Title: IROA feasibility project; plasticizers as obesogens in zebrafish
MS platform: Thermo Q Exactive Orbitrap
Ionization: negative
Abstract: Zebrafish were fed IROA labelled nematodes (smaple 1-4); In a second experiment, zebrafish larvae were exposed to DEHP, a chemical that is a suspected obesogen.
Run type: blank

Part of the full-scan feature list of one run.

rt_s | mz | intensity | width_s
4 | 242.899 | 4.2e4 | 1
5 | 187.929 | 9.6e5 | 3
5 | 88.003 | 2.8e5 | 7
5 | 231.919 | 1.4e5 | 2
5 | 83.025 | 1.3e5 | 3
5 | 305.863 | 1.2e5 | 2
5 | 405.790 | 5.8e4 | 2
5 | 452.779 | 4.8e4 | 2
5 | 188.913 | 1.4e6 | 5
5 | 144.923 | 4.2e5 | 6
5 | 334.842 | 3.4e5 | 2
5 | 298.835 | 2.1e5 | 3
5 | 466.814 | 1.6e5 | 3
5 | 259.863 | 1.4e5 | 2
5 | 376.817 | 1.2e5 | 3
5 | 398.760 | 6.9e4 | 3
5 | 260.863 | 5.6e4 | 2
5 | 331.844 | 4.9e4 | 2
5 | 332.848 | 4.8e4 | 2
5 | 232.902 | 1.0e6 | 10
5 | 322.897 | 4.3e5 | 14
5 | 160.917 | 3.2e5 | 4
5 | 332.827 | 1.4e5 | 3
5 | 300.831 | 9.7e4 | 4
5 | 184.929 | 7.7e4 | 2
5 | 87.925 | 6.2e4 | 6
5 | 171.910 | 5.9e4 | 5
5 | 99.949 | 5.0e4 | 3
5 | 307.856 | 4.5e4 | 4
5 | 185.914 | 2.1e5 | 3
5 | 132.868 | 1.5e5 | 7
5 | 207.931 | 1.2e5 | 4
5 | 231.895 | 9.8e4 | 5
5 | 177.900 | 9.6e4 | 3
5 | 186.918 | 9.0e4 | 4
5 | 230.907 | 6.3e4 | 6
5 | 231.932 | 5.6e4 | 7
5 | 260.897 | 5.0e4 | 21
5 | 179.936 | 4.9e4 | 3
5 | 324.900 | 4.2e4 | 10
6 | 178.884 | 3.2e5 | 6
6 | 136.863 | 6.8e4 | 6
6 | 134.866 | 1.5e5 | 7
6 | 323.901 | 4.2e4 | 13
7 | 162.839 | 4.2e5 | 6
7 | 160.842 | 4.5e5 | 6
9 | 85.004 | 2.3e5 | 34
9 | 96.969 | 2.0e5 | 34
9 | 89.010 | 5.2e4 | 7
9 | 92.025 | 5.0e4 | 8
9 | 100.004 | 2.0e5 | 114
9 | 90.992 | 9.6e4 | 1
10 | 72.992 | 1.2e5 | 8
10 | 88.965 | 4.6e4 | 4
13 | 89.991 | 2.7e5 | 9
14 | 72.992 | 1.2e5 | 25
25 | 88.983 | 9.4e4 | 2
26 | 89.010 | 6.4e4 | 17
30 | 88.899 | 4.3e4 | 3
30 | 88.965 | 6.3e4 | 5
30 | 89.075 | 4.8e4 | 3
32 | 89.010 | 6.5e4 | 8
33 | 89.991 | 3.2e5 | 23
33 | 90.992 | 1.3e5 | 20
33 | 232.974 | 4.0e4 | 29
34 | 178.978 | 3.0e5 | 3
34 | 176.962 | 8.2e4 | 3
34 | 150.983 | 6.5e4 | 3
34 | 206.972 | 6.4e4 | 3
35 | 202.941 | 2.5e5 | 4
35 | 146.961 | 5.7e4 | 31
35 | 152.978 | 1.1e5 | 3
35 | 262.935 | 7.1e4 | 20
36 | 306.926 | 1.7e5 | 21
36 | 150.962 | 5.3e4 | 3
36 | 172.940 | 4.8e4 | 16
36 | 88.983 | 8.8e4 | 4
36 | 218.946 | 7.8e4 | 27
36 | 88.965 | 6.1e4 | 7
38 | 256.901 | 4.5e4 | 5
38 | 258.915 | 9.1e4 | 4
38 | 164.957 | 5.3e4 | 4
39 | 326.902 | 1.1e5 | 3
39 | 102.956 | 8.7e4 | 3
39 | 128.980 | 7.0e4 | 3
39 | 242.943 | 7.0e4 | 4
39 | 382.920 | 5.9e4 | 2
39 | 324.888 | 4.4e4 | 3
39 | 112.985 | 2.4e6 | 3
39 | 248.960 | 4.8e5 | 2
39 | 312.942 | 3.7e5 | 3
39 | 180.973 | 3.2e5 | 2
39 | 316.947 | 3.1e5 | 2
39 | 246.944 | 3.1e5 | 2
39 | 314.932 | 2.1e5 | 2
39 | 384.936 | 1.8e5 | 2
39 | 452.921 | 1.3e5 | 1
39 | 394.889 | 1.2e5 | 2
39 | 536.898 | 1.0e5 | 2
39 | 268.953 | 7.8e4 | 3
